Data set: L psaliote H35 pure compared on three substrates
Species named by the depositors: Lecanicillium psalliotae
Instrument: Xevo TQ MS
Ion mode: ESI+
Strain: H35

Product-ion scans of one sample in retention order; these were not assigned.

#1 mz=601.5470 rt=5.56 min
[
[95.0855, 0.722]
[121.0974, 0.495]
[133.0995, 0.539]
[135.1174, 0.652]
[222.2231, 1.000]
[263.2384, 0.538]
[354.9209, 0.583]
[423.1213, 0.704]
[432.6595, 0.443]
[507.3430, 0.409]
]

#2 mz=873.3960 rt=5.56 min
[
[85.1022, 0.156]
[104.1099, 0.142]
[184.0725, 0.141]
[273.9562, 0.135]
[502.3297, 1.000]
[503.3236, 0.420]
[556.3235, 0.166]
[558.2586, 0.192]
[593.2377, 0.103]
[642.0545, 0.122]
]

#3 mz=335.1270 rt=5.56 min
[
[170.9958, 0.385]
[172.8629, 0.436]
[185.0127, 0.745]
[190.9953, 1.000]
[197.8715, 0.453]
[223.0207, 0.376]
[251.0316, 0.564]
[255.8371, 0.455]
[256.8482, 0.371]
[317.2536, 0.556]
]

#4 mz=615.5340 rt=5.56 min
[
[81.0696, 0.508]
[109.0998, 0.829]
[261.2201, 0.774]
[275.1962, 0.531]
[335.2569, 0.778]
[447.1256, 0.602]
[502.3241, 0.545]
[502.3435, 0.851]
[573.2000, 1.000]
[596.5283, 0.617]
]

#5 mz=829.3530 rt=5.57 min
[
[86.0980, 0.175]
[184.0677, 0.411]
[184.0799, 0.625]
[444.2529, 0.168]
[502.3272, 1.000]
[515.2164, 0.469]
[518.2368, 0.222]
[599.4949, 0.693]
[756.3295, 0.192]
[782.5690, 0.176]
]

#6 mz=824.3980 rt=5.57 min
[
[265.0703, 0.536]
[266.0733, 0.125]
[309.0943, 1.000]
[429.1185, 0.305]
[473.1489, 0.229]
[481.1652, 0.188]
[501.1403, 0.715]
[502.1367, 0.301]
[545.1571, 0.300]
[545.1766, 0.148]
]

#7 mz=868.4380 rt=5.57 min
[
[121.0996, 0.187]
[193.0397, 0.192]
[265.0687, 0.270]
[289.1319, 0.340]
[309.0907, 1.000]
[473.1464, 0.509]
[473.1628, 0.184]
[502.3231, 0.672]
[544.3040, 0.307]
[599.5000, 0.344]
]

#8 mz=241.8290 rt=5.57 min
[
[101.1144, 0.559]
[147.1189, 0.441]
[158.9502, 0.393]
[159.1164, 0.524]
[160.0988, 0.369]
[176.1331, 0.310]
[200.2044, 0.536]
[201.0011, 1.000]
[201.0257, 0.560]
[203.9405, 0.548]
]

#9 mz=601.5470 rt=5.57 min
[
[67.0514, 0.405]
[135.1146, 0.751]
[175.1482, 0.500]
[263.2338, 0.878]
[334.1924, 0.500]
[502.3396, 0.453]
[505.3513, 0.953]
[525.2175, 0.500]
[561.2411, 0.424]
[599.5010, 1.000]
]

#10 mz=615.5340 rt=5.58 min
[
[104.1090, 0.517]
[177.1621, 0.517]
[277.2217, 0.755]
[282.9980, 0.858]
[311.8895, 0.541]
[471.1553, 0.491]
[502.3404, 0.517]
[533.0559, 0.517]
[534.0298, 1.000]
[598.5128, 0.491]
]

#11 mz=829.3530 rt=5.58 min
[
[184.0730, 0.477]
[193.0468, 0.126]
[222.1507, 0.085]
[277.0779, 0.106]
[502.3299, 1.000]
[503.3416, 0.079]
[517.2247, 0.143]
[548.1765, 0.171]
[599.5097, 0.408]
[783.5789, 0.219]
]

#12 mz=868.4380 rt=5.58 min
[
[155.0657, 0.812]
[248.9478, 0.482]
[265.0733, 0.798]
[309.0960, 0.584]
[429.0960, 0.416]
[473.1384, 0.752]
[502.3264, 1.000]
[546.1772, 0.540]
[574.4457, 0.447]
[599.4886, 0.603]
]

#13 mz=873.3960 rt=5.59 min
[
[184.0801, 0.211]
[502.3161, 0.813]
[502.3392, 1.000]
[503.3400, 0.196]
[592.2321, 0.292]
[593.4564, 0.230]
[594.2338, 0.206]
[601.5037, 0.278]
[640.2195, 0.255]
[661.5425, 0.209]
]

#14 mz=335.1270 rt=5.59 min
[
[109.1000, 0.425]
[166.8733, 0.378]
[170.9958, 0.845]
[187.0058, 1.000]
[219.8615, 0.461]
[251.0445, 0.351]
[252.8672, 0.332]
[253.8561, 0.332]
[293.0430, 0.434]
[295.0823, 0.387]
]

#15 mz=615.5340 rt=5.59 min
[
[155.0762, 0.466]
[339.2825, 0.422]
[444.9895, 0.495]
[447.8983, 0.525]
[493.6654, 0.830]
[502.3279, 0.721]
[503.3362, 0.466]
[534.3040, 0.481]
[597.4793, 0.583]
[601.2015, 1.000]
]

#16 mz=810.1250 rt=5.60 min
[
[184.0706, 0.115]
[443.2543, 0.065]
[502.3287, 1.000]
[503.3311, 0.325]
[518.2286, 0.043]
[599.5074, 0.157]
[600.5034, 0.055]
]

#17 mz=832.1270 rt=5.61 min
[
[369.0552, 0.123]
[417.0457, 0.111]
[502.3293, 1.000]
[502.3535, 0.172]
[503.3165, 0.280]
[503.3421, 0.188]
[517.2275, 0.158]
[599.4914, 0.249]
[600.5043, 0.157]
[619.2631, 0.129]
]

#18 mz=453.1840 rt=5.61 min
[
[109.0691, 0.144]
[228.0649, 0.144]
[255.1016, 0.177]
[285.0946, 0.152]
[389.1863, 0.129]
[389.6859, 0.129]
[413.2691, 0.294]
[413.3754, 1.000]
[414.3723, 0.294]
[453.1823, 0.458]
]

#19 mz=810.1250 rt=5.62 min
[
[184.0631, 0.055]
[184.0737, 0.191]
[502.3287, 1.000]
[503.3089, 0.054]
[503.3276, 0.138]
[503.3522, 0.076]
[504.3365, 0.084]
[520.2404, 0.056]
[599.4998, 0.092]
]

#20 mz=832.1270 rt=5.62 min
[
[184.0720, 0.440]
[334.1579, 0.110]
[355.0721, 0.073]
[360.9761, 0.103]
[502.3279, 1.000]
[503.3235, 0.087]
[503.3412, 0.078]
[599.5004, 0.378]
[600.5034, 0.187]
[605.5486, 0.068]
]

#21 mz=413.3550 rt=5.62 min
[
[131.0891, 0.144]
[291.0739, 0.159]
[297.2809, 0.202]
[298.2877, 0.195]
[333.1522, 0.327]
[334.0194, 0.188]
[334.1439, 0.151]
[335.1687, 1.000]
[354.2917, 0.144]
[372.1764, 0.176]
]

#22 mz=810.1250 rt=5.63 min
[
[184.0726, 0.099]
[500.2996, 0.080]
[502.3248, 1.000]
[503.3304, 0.320]
[504.3441, 0.108]
[520.2267, 0.062]
[558.2493, 0.077]
[559.2626, 0.057]
[599.5057, 0.209]
[600.5036, 0.047]
]

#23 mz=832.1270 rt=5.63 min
[
[184.0722, 0.505]
[248.0553, 0.102]
[479.3398, 0.078]
[502.3297, 1.000]
[503.3258, 0.099]
[503.3604, 0.083]
[517.2335, 0.167]
[599.5081, 0.291]
[619.2549, 0.081]
[747.3142, 0.099]
]

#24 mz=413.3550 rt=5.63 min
[
[97.0643, 0.215]
[193.0475, 0.159]
[227.1822, 0.357]
[260.9249, 0.196]
[297.2782, 0.407]
[333.1445, 0.305]
[335.1663, 1.000]
[341.9045, 0.172]
[373.1910, 0.166]
[395.3647, 0.594]
]

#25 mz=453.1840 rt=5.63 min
[
[149.0517, 0.076]
[155.0725, 0.147]
[173.1488, 0.076]
[193.0532, 0.193]
[194.1973, 0.103]
[237.0733, 0.080]
[372.1333, 0.078]
[413.2614, 0.144]
[413.3753, 1.000]
[414.3911, 0.157]
]

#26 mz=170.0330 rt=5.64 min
[
[68.9355, 0.335]
[73.0100, 0.380]
[96.9621, 1.000]
[112.0451, 0.361]
[128.9494, 0.704]
[130.0071, 0.941]
[140.1781, 0.380]
[155.0713, 0.389]
[156.0966, 0.425]
[168.0779, 0.416]
]

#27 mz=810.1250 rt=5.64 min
[
[160.1307, 0.041]
[184.0734, 0.091]
[363.9908, 0.052]
[443.2466, 0.065]
[502.3309, 1.000]
[503.3332, 0.358]
[504.3314, 0.066]
[558.2534, 0.067]
[599.5165, 0.052]
[600.5014, 0.061]
]

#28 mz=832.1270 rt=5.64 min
[
[104.1064, 0.161]
[171.2002, 0.126]
[184.0714, 0.586]
[431.1114, 0.157]
[502.3283, 1.000]
[503.3329, 0.476]
[517.2260, 0.409]
[599.4953, 0.367]
[600.5074, 0.293]
[785.2355, 0.143]
]

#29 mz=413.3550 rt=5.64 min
[
[97.0647, 0.176]
[323.1940, 0.120]
[333.1550, 0.370]
[334.1484, 0.153]
[334.1726, 0.462]
[335.1666, 1.000]
[336.1609, 0.135]
[385.2502, 0.145]
[395.3640, 0.158]
[413.3492, 0.254]
]

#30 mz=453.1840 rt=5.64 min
[
[155.0706, 0.126]
[156.0884, 0.128]
[354.1835, 0.135]
[409.1477, 0.277]
[411.2804, 0.124]
[413.2586, 0.145]
[413.3543, 0.207]
[413.3790, 1.000]
[413.4091, 0.211]
[414.3846, 0.229]
]

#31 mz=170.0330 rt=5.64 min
[
[71.9294, 0.346]
[89.9370, 0.236]
[92.0472, 0.192]
[96.9529, 0.273]
[96.9653, 0.332]
[109.9637, 0.381]
[128.9515, 1.000]
[128.9718, 0.198]
[133.0648, 0.242]
[156.0982, 0.230]
]

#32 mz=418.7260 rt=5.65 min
[
[184.0737, 1.000]
[291.0421, 0.329]
[307.0294, 0.731]
[307.1027, 0.346]
[317.1761, 0.272]
[335.1672, 0.949]
[336.1650, 0.787]
[337.1797, 0.912]
[338.1894, 0.215]
[338.2077, 0.245]
]

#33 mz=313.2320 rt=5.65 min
[
[116.9632, 0.384]
[169.8766, 0.392]
[172.8649, 0.624]
[186.1091, 0.573]
[188.9086, 0.424]
[201.8692, 0.879]
[212.8691, 0.448]
[230.8647, 1.000]
[231.8632, 0.763]
[275.7524, 0.616]
]

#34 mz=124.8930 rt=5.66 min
[
[98.9809, 1.000]
[107.0583, 0.197]
]

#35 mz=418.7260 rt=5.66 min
[
[184.0723, 0.701]
[233.0392, 0.115]
[307.1036, 0.294]
[307.1183, 0.118]
[335.1658, 1.000]
[336.1686, 0.915]
[337.1814, 0.521]
[338.1729, 0.178]
[339.1545, 0.143]
[361.6876, 0.173]
]

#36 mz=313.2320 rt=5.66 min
[
[93.0738, 0.685]
[168.9980, 0.514]
[169.8660, 0.480]
[184.8684, 0.765]
[187.1234, 0.708]
[202.8733, 0.674]
[214.8838, 0.857]
[230.8640, 0.639]
[257.2542, 0.697]
[313.2344, 1.000]
]

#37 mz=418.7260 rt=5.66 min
[
[149.0091, 0.251]
[184.0720, 1.000]
[195.0208, 0.272]
[335.1531, 0.621]
[335.1743, 0.616]
[335.1856, 0.249]
[336.1696, 0.597]
[337.1790, 0.837]
[338.1611, 0.362]
[338.1822, 0.255]
]

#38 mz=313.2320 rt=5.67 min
[
[84.9642, 0.656]
[142.0715, 0.303]
[161.9218, 0.296]
[172.8577, 0.292]
[177.9123, 0.353]
[184.8612, 0.832]
[219.1710, 0.353]
[229.8576, 0.336]
[231.8684, 1.000]
[233.0174, 0.254]
]

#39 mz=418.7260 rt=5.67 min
[
[149.1316, 0.354]
[183.0860, 0.292]
[184.0726, 1.000]
[272.7809, 0.283]
[333.1401, 0.561]
[334.1646, 0.490]
[335.1668, 0.799]
[336.1580, 0.294]
[337.1726, 0.432]
[337.1972, 0.428]
]

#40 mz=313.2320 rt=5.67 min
[
[105.0691, 0.440]
[135.1140, 0.440]
[184.8564, 0.452]
[202.8752, 0.560]
[229.8639, 0.512]
[231.8574, 0.550]
[235.0066, 0.893]
[254.8900, 0.476]
[254.9212, 0.440]
[267.0915, 1.000]
]

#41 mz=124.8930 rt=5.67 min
[
[124.0353, 0.433]
[124.0888, 1.000]
[124.0980, 0.199]
[125.0819, 0.231]
]

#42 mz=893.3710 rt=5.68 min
[
[185.0882, 0.130]
[187.0993, 0.072]
[197.7693, 0.093]
[502.3335, 0.078]
[756.5558, 0.165]
[782.5697, 1.000]
[783.5714, 0.611]
[784.5687, 0.110]
[802.0486, 0.076]
[863.4172, 0.076]
]

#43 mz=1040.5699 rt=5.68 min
[
[155.0694, 0.358]
[265.0732, 0.357]
[266.0712, 0.184]
[289.1272, 0.245]
[309.0982, 1.000]
[525.1928, 0.455]
[545.1614, 0.206]
[599.4996, 0.243]
[645.2057, 0.200]
[775.7640, 0.207]
]

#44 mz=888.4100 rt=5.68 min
[
[193.0518, 0.313]
[265.0703, 0.483]
[309.0975, 1.000]
[310.1033, 0.241]
[473.1339, 0.177]
[502.3306, 0.195]
[545.1679, 0.604]
[546.1621, 0.217]
[574.4162, 0.183]
[599.4954, 0.149]
]

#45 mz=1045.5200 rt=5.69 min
[
[399.9070, 0.723]
[435.2534, 0.340]
[514.1296, 0.295]
[599.5009, 0.344]
[634.7344, 0.270]
[759.7229, 0.369]
[764.2817, 0.387]
[841.4925, 1.000]
[902.8599, 0.303]
[1000.3661, 0.238]
]

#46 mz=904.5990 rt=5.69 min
[
[67.0560, 0.128]
[104.1131, 0.087]
[109.0663, 0.169]
[223.0971, 0.094]
[256.9754, 0.116]
[305.9828, 1.000]
[306.9788, 0.122]
[497.3064, 0.130]
[599.5010, 0.420]
[635.4404, 0.088]
]

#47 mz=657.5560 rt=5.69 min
[
[118.0932, 0.547]
[184.0726, 0.578]
[319.2322, 0.828]
[368.0390, 0.703]
[375.2608, 0.869]
[499.5281, 0.523]
[502.3271, 0.625]
[533.1789, 0.422]
[602.3413, 1.000]
[638.0643, 0.497]
]

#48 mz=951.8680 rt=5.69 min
[
[155.0699, 0.518]
[184.0735, 0.524]
[189.0005, 0.367]
[329.1496, 0.399]
[590.7155, 0.863]
[600.5167, 0.434]
[671.4883, 1.000]
[673.2125, 0.378]
[803.5245, 0.513]
[831.0327, 0.475]
]

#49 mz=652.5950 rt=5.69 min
[
[184.0754, 0.681]
[309.0844, 1.000]
[309.0992, 0.957]
[310.1059, 0.963]
[337.2815, 0.681]
[456.7182, 0.544]
[465.0057, 0.639]
[467.2266, 0.911]
[473.1635, 0.551]
[575.2213, 0.727]
]

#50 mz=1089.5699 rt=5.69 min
[
[184.0692, 0.681]
[523.7789, 0.658]
[527.5669, 0.575]
[552.4789, 0.692]
[599.5051, 1.000]
[610.0711, 0.763]
[625.8943, 0.587]
[649.4112, 0.575]
[728.0894, 0.986]
[854.0764, 0.845]
]

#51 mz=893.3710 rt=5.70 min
[
[184.0745, 0.633]
[500.2981, 0.356]
[502.3320, 0.778]
[599.5084, 0.858]
[600.5189, 0.393]
[613.4819, 1.000]
[618.4802, 0.340]
[706.4204, 0.340]
[769.2184, 0.340]
[875.7128, 0.356]
]

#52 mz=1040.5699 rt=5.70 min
[
[149.0240, 0.236]
[155.0710, 0.303]
[245.1033, 0.448]
[265.0705, 0.598]
[309.1004, 1.000]
[310.1131, 0.449]
[481.1696, 0.282]
[525.1984, 0.529]
[545.1642, 0.341]
[761.2561, 0.277]
]

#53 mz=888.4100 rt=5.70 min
[
[193.0478, 0.581]
[265.0699, 0.902]
[309.0972, 1.000]
[502.3254, 0.543]
[503.3308, 0.552]
[545.1758, 0.310]
[546.1686, 0.491]
[599.4919, 0.572]
[660.4175, 0.511]
[705.4732, 0.354]
]

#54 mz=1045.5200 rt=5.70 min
[
[399.9181, 1.000]
[486.5692, 0.505]
[502.3240, 0.437]
[599.4910, 0.520]
[600.5098, 0.485]
[610.3240, 0.456]
[655.8400, 0.689]
[657.3760, 0.427]
[745.4606, 0.437]
[763.2716, 0.418]
]

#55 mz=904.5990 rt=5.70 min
[
[104.1079, 0.315]
[305.9799, 1.000]
[306.9822, 0.196]
[341.0258, 0.139]
[599.5045, 0.298]
[625.2424, 0.142]
[745.4657, 0.120]
[802.5305, 0.135]
[817.2977, 0.143]
[886.4317, 0.129]
]

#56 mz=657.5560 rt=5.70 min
[
[221.0808, 0.318]
[222.0674, 0.747]
[243.2044, 0.318]
[278.9980, 0.300]
[319.2174, 0.312]
[375.2471, 1.000]
[453.8296, 0.294]
[468.9166, 0.324]
[519.4319, 0.422]
[644.0287, 0.349]
]

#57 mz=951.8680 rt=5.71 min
[
[146.0130, 0.336]
[155.0689, 0.377]
[175.1389, 0.323]
[193.0501, 0.437]
[245.1026, 0.754]
[265.0738, 0.814]
[309.0971, 1.000]
[437.1467, 0.510]
[481.1695, 0.831]
[717.2312, 0.347]
]

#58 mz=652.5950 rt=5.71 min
[
[184.0713, 0.700]
[261.2247, 0.282]
[263.2425, 0.455]
[265.0658, 0.278]
[299.0186, 0.272]
[309.0959, 0.706]
[319.9280, 0.347]
[339.2943, 0.535]
[473.1371, 1.000]
[572.2451, 0.324]
]

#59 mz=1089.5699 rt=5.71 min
[
[104.1039, 0.986]
[155.0685, 0.806]
[207.2080, 0.702]
[266.0815, 0.746]
[407.8804, 0.926]
[438.2816, 0.627]
[490.1461, 0.642]
[502.3213, 1.000]
[719.8651, 0.687]
[726.7777, 0.627]
]

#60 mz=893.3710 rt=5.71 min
[
[239.1822, 0.346]
[305.9825, 0.332]
[309.0135, 0.308]
[393.3595, 0.467]
[484.1978, 0.423]
[502.3289, 1.000]
[504.3466, 0.309]
[599.4814, 0.566]
[599.5010, 0.358]
[613.4907, 0.712]
]

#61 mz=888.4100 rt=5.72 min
[
[218.1285, 0.277]
[309.0965, 0.371]
[310.0898, 0.356]
[398.0628, 0.313]
[502.3251, 1.000]
[545.1677, 0.807]
[587.3737, 0.281]
[599.5078, 0.815]
[613.4809, 0.494]
[700.3055, 0.313]
]

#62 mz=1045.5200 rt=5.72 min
[
[399.9349, 0.681]
[483.1463, 0.466]
[502.3244, 0.602]
[554.1719, 0.670]
[599.4987, 0.898]
[624.8071, 1.000]
[681.7349, 0.670]
[793.4399, 0.602]
[840.4840, 0.670]
[978.1559, 0.454]
]

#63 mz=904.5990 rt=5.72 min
[
[102.0890, 0.071]
[305.9779, 1.000]
[306.9797, 0.148]
[410.0427, 0.073]
[502.3289, 0.152]
[558.6213, 0.093]
[599.4920, 0.081]
[599.5198, 0.089]
[802.5284, 0.099]
[803.5391, 0.096]
]

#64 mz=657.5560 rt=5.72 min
[
[336.2696, 0.380]
[337.1610, 0.441]
[418.7510, 0.387]
[439.1516, 0.589]
[502.3337, 1.000]
[570.3872, 0.434]
[595.6786, 0.682]
[599.5071, 0.380]
[640.2491, 0.605]
[641.4979, 0.953]
]

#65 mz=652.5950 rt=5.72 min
[
[124.9892, 0.236]
[133.0625, 0.226]
[184.0690, 0.246]
[192.0853, 0.260]
[193.1608, 0.226]
[309.0947, 1.000]
[379.2442, 0.219]
[473.1262, 0.549]
[545.1631, 0.313]
[615.2677, 0.246]
]

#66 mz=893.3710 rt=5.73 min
[
[108.0607, 0.583]
[389.3282, 0.377]
[390.3212, 0.371]
[502.3373, 0.490]
[598.5187, 0.337]
[599.5179, 1.000]
[600.4874, 0.347]
[600.5134, 0.561]
[601.5139, 0.488]
[613.4717, 0.487]
]

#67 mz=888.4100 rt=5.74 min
[
[184.0732, 0.278]
[243.9949, 0.414]
[265.0709, 0.490]
[410.1306, 0.279]
[422.8482, 0.426]
[502.3297, 1.000]
[599.4983, 0.588]
[600.5200, 0.444]
[794.7722, 0.350]
[856.3112, 0.388]
]

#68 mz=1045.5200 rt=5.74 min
[
[184.0753, 0.814]
[202.0284, 0.484]
[391.2220, 0.526]
[484.2980, 1.000]
[486.5234, 0.495]
[502.3238, 0.404]
[599.4844, 0.518]
[599.5093, 0.387]
[665.3768, 0.400]
[989.3109, 0.726]
]

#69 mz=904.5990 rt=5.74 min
[
[104.1050, 0.115]
[184.0759, 0.086]
[269.9582, 0.141]
[305.9820, 1.000]
[306.9804, 0.208]
[424.3413, 0.078]
[495.8598, 0.076]
[599.5158, 0.110]
[759.4478, 0.101]
[886.4705, 0.090]
]

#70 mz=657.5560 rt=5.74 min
[
[319.2134, 0.547]
[319.2291, 0.743]
[375.1940, 0.452]
[478.2648, 0.452]
[495.1331, 0.444]
[502.3391, 0.895]
[519.4384, 0.524]
[557.2811, 0.468]
[625.0005, 1.000]
[655.1971, 0.967]
]

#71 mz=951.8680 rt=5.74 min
[
[184.0735, 0.499]
[207.0745, 0.491]
[289.1273, 0.544]
[353.2304, 0.604]
[599.5029, 0.642]
[613.4894, 0.392]
[646.3085, 0.450]
[671.4736, 1.000]
[804.5639, 0.673]
[918.3795, 0.532]
]

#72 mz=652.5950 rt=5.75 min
[
[184.0714, 0.632]
[185.0735, 0.460]
[309.0970, 1.000]
[310.0979, 0.351]
[422.0620, 0.345]
[431.6638, 0.397]
[473.1449, 0.385]
[531.0365, 0.322]
[582.1788, 0.448]
[587.2667, 0.322]
]

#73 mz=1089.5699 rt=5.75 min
[
[107.0778, 1.000]
[107.9106, 0.651]
[108.0090, 0.511]
[272.0326, 0.525]
[365.4500, 0.294]
[502.3271, 0.321]
[599.5047, 0.561]
[682.1279, 0.253]
[747.4869, 0.294]
[907.6404, 0.326]
]

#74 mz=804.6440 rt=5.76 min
[
[184.0717, 0.041]
[599.5015, 0.125]
[600.5013, 0.056]
[621.4872, 1.000]
[622.4881, 0.330]
[623.4910, 0.067]
[745.4781, 0.717]
[746.4775, 0.315]
[747.4788, 0.078]
]

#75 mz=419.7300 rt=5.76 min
[
[89.0570, 0.211]
[150.9960, 0.312]
[184.0717, 1.000]
[285.0596, 0.224]
[293.0546, 0.191]
[335.1588, 0.660]
[336.1713, 0.320]
[337.1816, 0.957]
[337.2068, 0.203]
[337.9123, 0.214]
]

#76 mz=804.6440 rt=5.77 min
[
[146.9811, 0.054]
[184.0741, 0.072]
[599.4971, 0.157]
[600.4996, 0.073]
[621.4853, 1.000]
[622.4855, 0.411]
[623.4929, 0.093]
[745.4761, 0.611]
[746.4749, 0.281]
[747.4933, 0.061]
]

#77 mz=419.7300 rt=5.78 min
[
[170.9981, 0.135]
[184.0710, 0.301]
[185.0733, 0.405]
[201.0049, 0.334]
[303.2234, 0.214]
[321.1750, 0.144]
[333.1537, 0.119]
[335.1648, 0.338]
[337.1759, 1.000]
[361.0370, 0.120]
]

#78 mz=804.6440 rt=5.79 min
[
[184.0734, 0.054]
[502.3294, 0.044]
[599.5008, 0.172]
[600.5079, 0.077]
[621.4836, 1.000]
[622.4876, 0.392]
[623.4807, 0.059]
[745.4769, 0.568]
[746.4797, 0.243]
[747.4731, 0.063]
]

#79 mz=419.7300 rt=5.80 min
[
[98.9832, 0.271]
[139.0021, 0.114]
[184.0726, 1.000]
[185.0094, 0.116]
[333.1551, 0.144]
[335.1548, 0.152]
[335.1707, 0.632]
[337.1775, 0.488]
[338.1899, 0.165]
[394.3060, 0.135]
]

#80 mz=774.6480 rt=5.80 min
[
[86.0968, 0.050]
[184.0726, 1.000]
[185.0786, 0.137]
[756.5514, 0.215]
[757.5582, 0.119]
]

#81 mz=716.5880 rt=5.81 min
[
[575.5009, 1.000]
[576.5060, 0.407]
[577.5039, 0.109]
[620.5399, 0.049]
]

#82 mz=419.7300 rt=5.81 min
[
[156.9769, 0.225]
[184.0725, 0.681]
[303.2180, 0.195]
[333.1490, 0.693]
[335.1678, 1.000]
[336.1613, 0.281]
[337.1761, 0.634]
[337.9196, 0.217]
[339.1685, 0.231]
[357.1939, 0.298]
]

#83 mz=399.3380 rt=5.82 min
[
[97.0632, 0.526]
[109.0631, 0.730]
[205.8806, 0.331]
[241.1937, 0.420]
[255.2136, 0.362]
[297.2608, 0.549]
[319.1914, 0.355]
[319.2072, 0.356]
[381.3529, 1.000]
[382.3524, 0.725]
]

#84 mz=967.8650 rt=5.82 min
[
[73.0254, 0.644]
[218.9151, 0.723]
[502.3232, 0.644]
[599.4985, 0.560]
[687.4758, 1.000]
[734.4457, 0.703]
[737.3378, 0.921]
[739.4232, 0.575]
[753.2897, 0.545]
[905.6954, 0.614]
]

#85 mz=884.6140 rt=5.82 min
[
[184.0676, 0.251]
[184.0805, 0.157]
[242.0067, 0.341]
[244.0074, 0.148]
[285.9941, 0.170]
[286.0080, 0.128]
[502.3275, 1.000]
[503.3268, 0.616]
[532.3003, 0.450]
[599.4927, 0.410]
]

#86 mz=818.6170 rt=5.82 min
[
[184.0733, 0.850]
[502.3285, 1.000]
[503.3414, 0.175]
[504.3418, 0.266]
[599.4875, 0.302]
[637.4827, 0.448]
[638.4858, 0.209]
[761.4504, 0.643]
[762.4819, 0.345]
[782.5466, 0.213]
]

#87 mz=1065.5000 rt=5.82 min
[
[320.2560, 0.224]
[409.1493, 0.190]
[547.1487, 0.197]
[556.9453, 0.503]
[599.4972, 1.000]
[600.5095, 0.759]
[747.4263, 0.220]
[777.1827, 0.402]
[783.2391, 0.270]
[1025.2656, 0.192]
]

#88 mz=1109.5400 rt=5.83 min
[
[151.0083, 0.500]
[487.0327, 0.693]
[502.3349, 0.534]
[543.6398, 0.716]
[598.2062, 0.477]
[599.4839, 0.461]
[684.3052, 0.636]
[807.1631, 0.818]
[837.8521, 1.000]
[1018.9441, 0.454]
]

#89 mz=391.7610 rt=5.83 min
[
[148.0810, 0.360]
[184.0710, 1.000]
[184.0858, 0.461]
[221.1406, 0.459]
[252.8678, 0.423]
[271.7743, 0.423]
[325.2041, 0.376]
[345.1454, 0.397]
[351.1628, 0.438]
[351.1828, 0.560]
]

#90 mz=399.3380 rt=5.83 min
[
[97.0635, 0.216]
[109.0633, 0.378]
[215.1797, 0.143]
[217.0087, 0.164]
[227.1768, 0.162]
[241.1947, 0.265]
[255.2129, 0.141]
[283.2573, 0.189]
[319.1916, 0.337]
[381.3510, 1.000]
]

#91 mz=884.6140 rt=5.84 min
[
[184.0739, 0.218]
[242.0082, 0.234]
[286.0018, 0.201]
[502.3167, 0.677]
[502.3362, 1.000]
[503.3283, 0.520]
[504.3598, 0.217]
[599.4984, 0.303]
[837.4813, 0.213]
[839.4944, 0.219]
]

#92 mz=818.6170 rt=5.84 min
[
[184.0730, 0.690]
[220.0356, 0.260]
[500.3170, 0.301]
[502.3324, 1.000]
[503.3244, 0.221]
[599.4971, 0.268]
[600.4877, 0.266]
[637.4759, 0.974]
[761.4670, 0.745]
[762.4650, 0.237]
]

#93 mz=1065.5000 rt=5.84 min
[
[184.0732, 0.406]
[266.1354, 0.383]
[469.8192, 0.695]
[504.3304, 0.367]
[507.3746, 0.367]
[539.4190, 0.375]
[582.0920, 0.367]
[588.2198, 0.359]
[599.5054, 1.000]
[1007.3651, 0.375]
]

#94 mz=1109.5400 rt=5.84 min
[
[100.0490, 0.214]
[471.0726, 0.337]
[502.3297, 1.000]
[521.9238, 0.441]
[564.5193, 0.356]
[578.7645, 0.292]
[599.4981, 0.431]
[600.4872, 0.220]
[704.0842, 0.518]
[815.8232, 0.233]
]

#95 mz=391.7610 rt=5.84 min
[
[109.1055, 0.199]
[145.0966, 0.171]
[184.0738, 1.000]
[199.1470, 0.221]
[305.0150, 0.158]
[308.7993, 0.228]
[310.8145, 0.275]
[312.7979, 0.192]
[348.2575, 0.158]
[353.1725, 0.455]
]

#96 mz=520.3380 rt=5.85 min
[
[86.0991, 0.131]
[108.0864, 0.142]
[184.0735, 1.000]
[352.0663, 0.121]
[397.1432, 0.117]
[438.1615, 0.206]
[467.1427, 0.222]
[478.3297, 0.121]
[481.2897, 0.131]
[520.3307, 0.205]
]

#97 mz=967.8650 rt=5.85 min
[
[223.0003, 0.416]
[408.9857, 0.416]
[456.1954, 0.467]
[502.3263, 1.000]
[548.5190, 0.504]
[599.5004, 0.489]
[637.4716, 0.817]
[655.0732, 0.598]
[655.9874, 0.482]
[672.4532, 0.418]
]

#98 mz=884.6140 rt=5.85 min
[
[104.1102, 0.113]
[184.0754, 0.161]
[242.0095, 0.133]
[285.9933, 0.129]
[352.0455, 0.107]
[447.2017, 0.117]
[502.3276, 1.000]
[503.3355, 0.294]
[599.4882, 0.153]
[838.4797, 0.148]
]

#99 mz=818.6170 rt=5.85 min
[
[184.0734, 0.564]
[500.3031, 0.153]
[502.3350, 0.522]
[504.3506, 0.275]
[637.4797, 1.000]
[638.4795, 0.266]
[761.4346, 0.129]
[761.4731, 0.293]
[762.4838, 0.368]
[818.6285, 0.141]
]

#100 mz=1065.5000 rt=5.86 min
[
[184.0719, 0.457]
[265.0654, 0.330]
[388.3929, 0.340]
[457.9812, 0.330]
[527.5457, 0.563]
[599.5084, 0.499]
[601.5311, 0.340]
[629.1516, 0.383]
[707.3317, 1.000]
[948.3978, 0.649]
]
